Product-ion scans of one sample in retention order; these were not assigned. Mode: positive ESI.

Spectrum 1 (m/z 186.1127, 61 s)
154.9921 100.0% | 155.9913 64.6% | 153.9596 58.5% | 145.9880 39.9% | 155.9541 30.6% | 136.9200 30.5% | 146.9855 28.3% | 125.9891 28.0% | 124.9908 25.5% | 167.9397 25.4% | 123.9925 17.1% | 144.9870 15.3% | 156.9895 14.8% | 182.9439 14.8% | 106.9808 14.5% | 156.9446 12.9% | 134.9959 12.6% | 138.9329 11.8% | 152.9474 11.8% | 137.9267 11.7% | 154.9467 11.7% | 123.9148 10.8%

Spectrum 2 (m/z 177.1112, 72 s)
116.0043 100.0% | 146.0060 29.1% | 101.0041 21.0% | 97.9957 19.3% | 106.9993 16.8% | 147.0033 16.2% | 125.0098 15.4% | 117.0028 12.1% | 137.0005 10.7% | 99.9886 9.5% | 140.0118 9.2% | 108.0016 5.7% | 137.9966 5.2%

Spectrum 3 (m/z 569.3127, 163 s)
569.3134 100.0% | 337.0961 3.2%

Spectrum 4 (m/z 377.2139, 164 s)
377.2147 100.0% | 136.0624 23.5% | 137.0428 7.6% | 360.1951 3.6% | 175.0829 2.8% | 343.0963 2.7% | 361.1689 2.7% | 131.0477 2.5%

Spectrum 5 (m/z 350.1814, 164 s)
350.1811 100.0% | 136.0615 77.5% | 137.0645 14.9% | 332.1714 11.0% | 348.2050 8.1% | 119.0351 4.9% | 140.0724 4.6%

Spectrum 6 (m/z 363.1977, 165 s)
363.2002 100.0% | 136.0614 24.3% | 345.1654 16.6% | 137.0490 10.8% | 345.0848 8.4% | 361.2077 7.1% | 148.0632 7.0% | 361.1454 6.0% | 332.1680 5.6% | 346.0955 5.1% | 227.1179 4.8% | 216.0874 4.6% | 316.1708 4.6%

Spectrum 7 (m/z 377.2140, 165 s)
377.2149 100.0% | 136.0629 21.6% | 152.0550 14.8% | 185.1155 8.6% | 235.0640 8.4% | 375.1689 8.4% | 355.9073 8.1% | 136.0800 7.9% | 360.1932 5.7% | 137.0434 5.3%

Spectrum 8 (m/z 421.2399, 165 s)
421.2399 100.0% | 136.0632 21.6% | 403.1934 8.3% | 241.1469 7.8% | 252.1079 7.1%

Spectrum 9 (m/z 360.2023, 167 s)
136.0615 100.0% | 360.2029 75.8% | 239.1517 14.1% | 197.1150 7.9% | 240.1498 5.8% | 195.0815 5.2% | 137.0617 4.5% | 342.1922 4.3% | 345.1652 4.2%

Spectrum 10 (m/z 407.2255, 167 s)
283.1750 100.0% | 407.2243 45.8% | 136.0608 28.6% | 389.1945 19.5% | 185.1162 15.8% | 284.1771 15.5% | 177.1125 15.0% | 133.0837 10.4% | 107.0497 10.4% | 247.0850 10.0% | 390.1971 8.9% | 392.1295 8.5% | 197.0734 7.6% | 195.0746 7.0% | 309.0789 6.8% | 387.1212 6.6% | 285.1810 5.9% | 151.0770 5.9% | 178.1136 5.8% | 299.0953 5.7% | 391.1882 5.5% | 392.2320 5.4%

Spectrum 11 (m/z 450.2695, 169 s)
327.2005 100.0% | 133.0857 20.0% | 328.2068 18.1% | 450.2722 14.1% | 175.0978 12.2% | 107.0492 11.6% | 151.0738 10.2% | 155.1050 8.6% | 107.0192 8.1% | 433.2256 8.0% | 177.1121 7.6% | 331.2171 7.3% | 119.0857 7.1% | 137.0594 6.6% | 283.1702 6.5% | 221.1352 6.1% | 121.0688 4.9% | 144.1002 4.7% | 220.1249 4.6%

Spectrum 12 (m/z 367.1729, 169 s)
367.1732 100.0% | 261.1306 95.8% | 365.1908 7.8% | 262.1343 7.2%

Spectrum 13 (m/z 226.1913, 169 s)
226.1916 100.0% | 185.0826 10.4% | 186.0936 7.9% | 105.0728 6.5% | 166.1581 4.7%

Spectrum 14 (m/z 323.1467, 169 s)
323.1454 100.0% | 217.1047 80.7% | 163.1317 33.7% | 285.1173 12.4% | 304.1193 11.7% | 219.0883 9.5% | 152.1068 9.3% | 218.1066 8.0% | 305.1786 7.1% | 257.1265 6.1% | 153.0929 5.4% | 271.1665 5.4% | 187.1109 5.3% | 201.0380 5.3%

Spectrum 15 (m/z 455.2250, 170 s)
455.2242 100.0% | 305.1559 22.3% | 349.1800 12.9% | 275.1980 4.0% | 419.2285 3.9% | 453.2053 3.4% | 306.1598 2.7%

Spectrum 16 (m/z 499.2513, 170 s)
499.2496 100.0% | 349.1820 15.1% | 337.0974 9.4% | 350.1851 7.9% | 496.2896 4.9% | 201.0928 4.4% | 467.2242 4.3% | 331.1391 4.2% | 321.1963 4.1% | 329.1968 4.1% | 285.1817 4.0%

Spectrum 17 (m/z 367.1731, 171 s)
367.1728 100.0% | 261.1308 85.5% | 262.1344 10.1% | 365.1940 5.0% | 263.1336 3.5%

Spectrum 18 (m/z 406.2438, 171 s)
283.1750 100.0% | 284.1786 17.5% | 406.2436 12.0% | 133.0844 9.2% | 136.0622 5.8% | 404.2332 4.8% | 177.1113 4.4%

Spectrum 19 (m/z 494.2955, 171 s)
371.2265 100.0% | 494.2957 20.1% | 372.2280 17.5% | 133.0839 10.8% | 177.1120 7.1% | 393.2113 5.7% | 136.0651 5.1%

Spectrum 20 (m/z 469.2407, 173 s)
469.2392 100.0% | 305.1571 87.2% | 306.1590 27.7% | 423.1964 17.6% | 307.1613 6.8% | 95.0848 4.3% | 137.0978 4.2% | 269.1717 4.1% | 273.1847 3.7% | 195.1559 3.6% | 304.0746 3.6%

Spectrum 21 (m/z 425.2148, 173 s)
425.2141 100.0% | 261.1292 61.4% | 262.1355 9.6% | 379.1680 7.3% | 136.0617 6.2% | 423.2154 5.3% | 129.0701 5.0% | 245.0969 4.7% | 287.1103 4.3% | 405.2331 3.6% | 410.2663 3.3%

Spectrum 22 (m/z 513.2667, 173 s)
349.1834 100.0% | 513.2656 97.1% | 350.1877 21.4% | 467.2238 13.7% | 468.2292 6.0% | 511.2901 5.9% | 432.0794 5.3% | 511.2518 4.5% | 205.1041 4.0%

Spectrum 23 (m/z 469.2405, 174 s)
469.2397 100.0% | 305.1562 67.6% | 349.1836 26.0% | 306.1605 12.8% | 467.2194 9.1% | 204.0733 7.2% | 307.1692 5.9% | 289.1143 5.2% | 198.0672 5.2% | 269.1800 5.1% | 350.2022 5.1% | 329.1713 4.2% | 135.0770 3.8% | 425.1804 3.7% | 467.2615 3.6% | 143.0879 3.5%

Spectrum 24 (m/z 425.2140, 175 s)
425.2153 100.0% | 305.1553 29.7% | 261.1318 22.6% | 423.1962 8.9% | 347.0575 8.8% | 262.1355 8.8% | 207.1460 8.3% | 133.0883 6.5% | 223.1348 6.2% | 161.0944 5.5%

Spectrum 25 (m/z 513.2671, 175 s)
513.2676 100.0% | 349.1829 69.5% | 350.1823 17.2% | 393.2128 13.5% | 511.2496 11.0% | 349.2254 9.0% | 351.1810 8.1% | 283.1278 6.1% | 467.2267 5.7% | 253.0753 5.3% | 333.1480 5.2% | 305.1581 5.1% | 403.1532 5.0%

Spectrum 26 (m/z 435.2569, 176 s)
435.2566 100.0% | 349.1849 3.4% | 135.0803 2.9% | 407.1998 2.4% | 153.0879 2.0% | 395.1679 2.0% | 346.2310 2.0% | 259.1120 1.9% | 177.0863 1.9% | 141.0648 1.3% | 289.1758 1.3%

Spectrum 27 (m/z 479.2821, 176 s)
479.2825 100.0% | 177.0905 10.2% | 327.2014 6.3% | 393.2148 5.5% | 477.3020 4.5% | 161.0971 3.4% | 215.0870 3.3% | 349.1844 3.3% | 394.2106 3.2% | 171.0613 3.2% | 137.0434 3.1% | 119.0491 3.1% | 178.0973 3.0% | 439.1966 3.0% | 335.1495 2.7% | 379.1725 2.6% | 281.1768 2.5% | 451.2368 2.5% | 135.0441 2.4% | 303.1386 2.1%

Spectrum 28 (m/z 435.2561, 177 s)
435.2562 100.0% | 433.2354 5.0% | 172.0912 4.8% | 121.0646 4.4% | 129.0701 4.3% | 275.2044 3.8% | 433.1873 3.8% | 136.0641 3.7% | 395.1660 3.5% | 349.1844 3.4% | 329.1571 3.3% | 299.1453 2.7% | 195.0726 2.6%

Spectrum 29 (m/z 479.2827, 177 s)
479.2830 100.0% | 327.1914 5.9% | 105.0693 5.7% | 282.1817 5.6% | 137.0643 5.4% | 477.2013 5.2% | 133.0855 4.9% | 325.1217 4.7% | 177.0932 3.8% | 301.2066 3.8% | 433.1760 3.5% | 318.1739 3.3% | 431.2468 3.3%

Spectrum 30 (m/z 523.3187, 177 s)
523.3170 100.0% | 324.2074 46.4% | 197.1053 26.2% | 211.1217 23.6% | 213.1397 19.6% | 136.0607 12.5% | 521.3283 9.3% | 325.2073 9.3% | 159.1158 9.1% | 212.1248 7.2% | 495.2522 6.8% | 351.1418 6.5% | 521.2281 6.5% | 505.2674 5.9% | 111.0445 5.8% | 201.0807 5.1% | 343.1249 5.1% | 505.2050 5.1%

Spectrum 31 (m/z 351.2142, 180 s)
351.2148 100.0% | 349.1978 20.9% | 247.0902 8.1% | 235.1366 7.1% | 153.0870 5.9% | 332.1928 5.6%

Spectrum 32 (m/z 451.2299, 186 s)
451.2312 100.0% | 127.0381 10.8% | 321.1276 7.7% | 215.0876 7.1% | 156.0779 6.9% | 128.0457 6.7% | 261.1269 6.6% | 305.1348 6.3% | 303.1409 4.6% | 185.1134 4.0% | 131.0844 3.5% | 112.0482 3.3% | 200.1072 3.2%

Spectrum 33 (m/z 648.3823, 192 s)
648.3834 100.0% | 587.3689 77.7% | 588.3713 18.7% | 569.3553 9.4% | 307.1857 8.7% | 366.2312 7.6% | 570.3626 5.4% | 337.1089 5.0% | 589.3769 4.8% | 347.1787 4.7% | 646.3306 4.3% | 349.1909 3.9% | 412.2836 3.8% | 365.2246 3.5% | 547.3558 3.3%

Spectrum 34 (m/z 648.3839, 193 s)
648.3820 100.0% | 587.3667 39.1% | 365.2283 20.9% | 588.3714 19.2% | 309.2006 13.2% | 337.1090 7.5% | 570.3589 6.6% | 587.4608 5.1% | 646.3060 5.1% | 569.3603 4.7% | 630.3607 4.4% | 589.3742 3.8%

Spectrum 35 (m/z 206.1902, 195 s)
206.1899 100.0% | 150.0674 17.1% | 135.1036 15.8% | 134.0984 11.6% | 117.0706 8.3% | 103.0530 6.9% | 131.0835 6.3% | 118.0780 5.6% | 151.0681 5.2% | 109.0686 4.2% | 137.0595 4.1% | 148.1093 3.7% | 119.0834 3.3%

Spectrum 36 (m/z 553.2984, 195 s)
553.2980 100.0% | 349.1850 17.8% | 551.3446 6.7% | 207.1130 5.7% | 303.0902 5.3%

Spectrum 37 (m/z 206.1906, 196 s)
206.1898 100.0% | 150.0688 30.6% | 134.0976 29.8% | 118.0790 10.0% | 135.1037 9.0% | 149.0982 8.6% | 117.0691 7.3% | 175.0762 5.6% | 137.0601 5.1%

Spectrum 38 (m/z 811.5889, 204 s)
811.5895 100.0% | 457.2539 5.4%

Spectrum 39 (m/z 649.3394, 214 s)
649.3384 100.0% | 487.2829 33.9% | 309.2398 15.9% | 337.0997 12.3% | 488.2852 10.3% | 423.1859 9.5% | 347.0948 8.7% | 217.1954 8.6% | 338.1038 7.9% | 235.2003 7.9% | 395.1815 6.8% | 327.2497 5.1% | 351.1735 5.0% | 647.3071 4.9% | 365.1137 4.9%

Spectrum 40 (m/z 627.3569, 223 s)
303.2520 100.0% | 285.2417 66.8% | 211.2049 35.4% | 304.2587 32.2% | 163.0612 20.0% | 286.2465 13.8% | 212.2121 10.0% | 109.0992 5.1% | 247.2227 4.7% | 111.1143 4.6% | 229.2134 4.4% | 305.8934 4.3%

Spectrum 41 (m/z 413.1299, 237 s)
333.2024 100.0% | 334.2049 28.4% | 221.1127 21.9% | 413.1307 19.5% | 119.0868 16.6% | 276.2036 9.4% | 315.1952 8.2% | 275.2004 7.2% | 335.2083 6.7% | 138.0589 5.7%

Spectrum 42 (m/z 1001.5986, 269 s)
487.2867 100.0% | 537.3030 71.9% | 488.2917 34.8% | 538.3073 31.9% | 503.2588 5.5% | 483.3239 5.1% | 532.3620 4.8% | 353.2656 4.6% | 489.2937 4.5% | 539.3072 4.5%

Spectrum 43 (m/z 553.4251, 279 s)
313.2738 100.0% | 553.4210 49.9% | 239.2388 34.8% | 331.2861 32.7% | 539.2867 13.1% | 535.4280 12.2% | 109.1029 10.4% | 257.2494 10.4% | 147.1146 10.3% | 341.2531 8.5% | 517.4094 6.9% | 123.1162 6.3% | 355.2679 5.8% | 105.0761 5.7% | 171.1138 5.6% | 165.0907 5.2% | 228.1841 5.2%

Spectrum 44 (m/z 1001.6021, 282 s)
537.3025 100.0% | 538.3054 42.6% | 487.2885 39.4% | 488.2924 14.6% | 539.3132 6.3% | 489.2966 4.6%

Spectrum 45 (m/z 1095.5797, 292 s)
539.2902 100.0% | 239.2377 22.6% | 537.3006 19.3% | 540.2910 16.8% | 541.2916 12.9% | 313.2739 9.4% | 538.3141 6.5% | 240.2398 6.1% | 265.0371 5.5% | 190.9993 5.1% | 127.0428 4.3%

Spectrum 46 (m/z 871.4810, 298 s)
579.2812 100.0% | 353.2660 61.2% | 580.2858 45.0% | 354.2703 18.8% | 581.2719 17.8% | 315.1911 12.3% | 249.0048 11.7% | 275.2002 11.3% | 331.2809 7.6% | 239.2355 6.5% | 445.2903 6.2% | 481.3106 5.3% | 276.2041 5.1% | 212.9825 4.6% | 341.0453 4.1%

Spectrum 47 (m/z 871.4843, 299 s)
579.2779 100.0% | 353.2661 46.9% | 580.2816 20.3% | 249.0051 10.2% | 354.2690 9.3% | 315.1899 8.6% | 581.2842 7.7% | 313.2729 6.8% | 275.1955 6.5% | 341.0565 6.3% | 619.3018 6.3% | 342.0566 6.1% | 331.2801 6.0% | 582.2844 5.2% | 323.0397 5.0% | 149.0228 4.9% | 481.3150 4.4%

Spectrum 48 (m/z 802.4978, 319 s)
802.4992 100.0% | 513.3026 29.2% | 799.5488 14.4% | 227.2002 11.3%

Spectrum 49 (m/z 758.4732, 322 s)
758.4730 100.0% | 464.2389 28.1% | 754.5267 9.5% | 466.2568 5.6%

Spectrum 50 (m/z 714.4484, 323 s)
714.4491 100.0% | 710.4919 4.2% | 711.4951 3.7% | 234.1890 3.7% | 156.0338 3.6% | 276.1993 3.4% | 331.1559 2.4% | 703.3537 2.2%

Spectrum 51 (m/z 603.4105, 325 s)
603.4097 100.0% | 177.1113 53.8% | 277.2156 44.6% | 491.2846 35.5% | 133.0850 25.7% | 233.1880 25.0% | 221.1380 17.7% | 315.1916 15.9% | 321.2406 15.6% | 379.2800 14.9% | 265.1645 14.7% | 165.0888 14.0% | 559.3898 13.1% | 209.1158 13.0% | 131.0705 12.0% | 278.2164 11.9% | 357.2946 11.7% | 121.0634 11.6% | 309.1913 10.3% | 322.2433 10.3% | 147.0793 9.1% | 303.2367 8.7%

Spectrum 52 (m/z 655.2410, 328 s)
655.2380 100.0% | 553.2078 20.9% | 568.2319 16.4% | 539.2290 15.8% | 540.2331 12.5% | 569.2371 12.2% | 551.2309 11.6% | 552.2334 10.2% | 523.2032 8.8% | 525.2062 7.5% | 533.2180 6.4% | 495.2400 5.9% | 509.2132 5.7% | 526.2294 5.6% | 490.2046 5.4% | 519.1955 4.9% | 508.1738 4.8% | 554.2156 4.7% | 481.2253 4.2% | 595.2125 4.2% | 506.2119 4.1% | 479.2209 4.1%

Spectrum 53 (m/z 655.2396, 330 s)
655.2422 100.0% | 568.2309 38.0% | 523.1942 20.3% | 569.2343 13.7% | 539.2336 13.4% | 551.2333 11.2% | 553.2123 10.5% | 524.1943 10.4% | 540.2413 10.4% | 525.2057 9.8% | 509.2115 7.0% | 481.2187 6.8% | 555.2148 6.8% | 495.2456 6.1% | 554.2175 5.9% | 596.2251 5.9% | 505.2187 5.8% | 518.1895 5.7% | 550.2147 5.3% | 519.1999 4.9% | 580.1989 4.9% | 507.2002 4.8%

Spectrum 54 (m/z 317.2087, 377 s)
317.2100 100.0% | 315.1717 6.1%

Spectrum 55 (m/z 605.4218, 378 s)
605.4218 100.0% | 568.4532 4.8%

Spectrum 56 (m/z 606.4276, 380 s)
606.4233 100.0% | 381.2938 11.0% | 295.2257 10.1% | 331.2125 7.6% | 604.3668 7.2%

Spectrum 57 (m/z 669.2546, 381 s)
669.2550 100.0% | 582.2440 25.2% | 567.2213 20.6% | 583.2482 12.6% | 553.2348 12.0% | 568.2345 10.1% | 554.2476 8.8% | 667.4125 8.6% | 555.2563 8.2% | 565.2239 8.2% | 539.2302 7.8% | 391.2441 6.7% | 392.2455 6.1% | 537.2481 6.1% | 569.2247 5.8% | 609.2342 5.4% | 353.2243 4.9% | 533.2111 4.9% | 511.2282 4.6%

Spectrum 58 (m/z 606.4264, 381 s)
606.4250 100.0% | 381.2938 29.8% | 375.2462 18.2% | 230.9923 17.9% | 341.3057 15.1% | 382.2986 14.7% | 301.1468 11.6% | 437.2426 11.4%

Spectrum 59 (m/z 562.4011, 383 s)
562.3992 100.0% | 404.2678 48.3% | 305.1205 25.6% | 559.3116 17.1%

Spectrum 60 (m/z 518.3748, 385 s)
518.3731 100.0% | 516.3220 22.2% | 172.0956 13.4% | 515.3254 11.3% | 265.2557 9.1%

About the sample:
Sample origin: Cyanobacteria
Acquired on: maXis
Study: Cyanobacteria Plate 32 33 34
